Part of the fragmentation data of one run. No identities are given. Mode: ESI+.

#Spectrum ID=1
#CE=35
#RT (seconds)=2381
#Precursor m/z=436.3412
       m/z norm. int.
=====================
  390.8795        999
  303.0065        267
  392.0376         78
  304.1143         44
  388.9208         25
  148.9808         22

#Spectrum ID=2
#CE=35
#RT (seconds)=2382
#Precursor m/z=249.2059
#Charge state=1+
       m/z norm. int.
=====================
  172.9748        999
  114.9316        300
  117.0191        127
  174.0412        112
  174.9217         70
  100.9162         50
  116.0924         34
  231.1278         34

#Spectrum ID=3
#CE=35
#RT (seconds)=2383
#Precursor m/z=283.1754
       m/z norm. int.
=====================
  239.1270        999
  132.9933         97
  177.0238         58
   89.0858         44

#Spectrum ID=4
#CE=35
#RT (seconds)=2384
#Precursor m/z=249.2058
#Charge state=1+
       m/z norm. int.
=====================
  172.9816        999
  114.9851        338
  116.9639        153
  174.0100        111
  174.9496         74
  101.0239         71
  230.9374         67
  116.0420         23
  132.9055         22

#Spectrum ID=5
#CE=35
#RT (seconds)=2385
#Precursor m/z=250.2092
       m/z norm. int.
=====================
  173.0296        999
  115.0129        358
  174.0367        121
  117.0110        115
  175.0027         81
  100.9976         68
  230.9783         54
  116.0659         25

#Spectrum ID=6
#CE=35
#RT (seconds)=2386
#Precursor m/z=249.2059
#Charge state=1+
       m/z norm. int.
=====================
  173.0129        999
  114.9674        353
  117.1009        127
  174.0527        105
  175.0038         81
  101.0792         57
  231.0054         45
  116.0760         27
  133.0188         24

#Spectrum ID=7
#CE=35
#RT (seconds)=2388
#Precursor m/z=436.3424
       m/z norm. int.
=====================
  390.8785        999
  392.0769        107
  303.2341         90
  417.2214         26
  394.7450         24
  389.0708         23

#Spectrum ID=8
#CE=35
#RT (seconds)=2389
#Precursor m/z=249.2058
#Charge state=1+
       m/z norm. int.
=====================
  172.9772        999
  114.9606        350
  117.0471        159
  174.0937        126
  175.0482         73
  101.1004         71
  230.9777         59
  115.9556         31

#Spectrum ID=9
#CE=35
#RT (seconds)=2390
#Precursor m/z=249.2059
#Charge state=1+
       m/z norm. int.
=====================
  173.0272        999
  114.9175        346
  116.9848        104
  174.1268         99
  231.0321         57
  100.9482         53
  175.1471         52

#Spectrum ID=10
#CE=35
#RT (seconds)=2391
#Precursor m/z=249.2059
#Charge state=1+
       m/z norm. int.
=====================
  173.0005        999
  114.9873        340
  116.9905        142
  174.0494        113
  174.9605         69
  101.0628         52
  230.9389         36
  116.0479         31

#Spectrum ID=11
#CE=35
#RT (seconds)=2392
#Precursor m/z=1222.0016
       m/z norm. int.
=====================
 1089.9755        999
  989.8845        437
  877.9672        226
  977.9017        195
 1091.0514        170
  990.7438        104
  889.9860         64
  878.9982         53
  866.1646         51
  778.0017         49
  978.9939         45
  653.9966         39
  665.9966         38
 1070.0398         36
  958.0015         31
 1107.9445         30
  746.0344         29
 1008.0856         24

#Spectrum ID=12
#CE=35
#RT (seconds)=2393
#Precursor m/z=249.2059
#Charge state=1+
       m/z norm. int.
=====================
  172.9825        999
  114.9869        342
  117.0049        130
  174.0332        100
  101.0832         70
  174.9471         66
  230.9484         62

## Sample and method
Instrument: LTQ-FT (Thermo Fisher Scientific)
Sample: blank or medium control
Project: Lotus japonicus flower metabolite analysis
Accession: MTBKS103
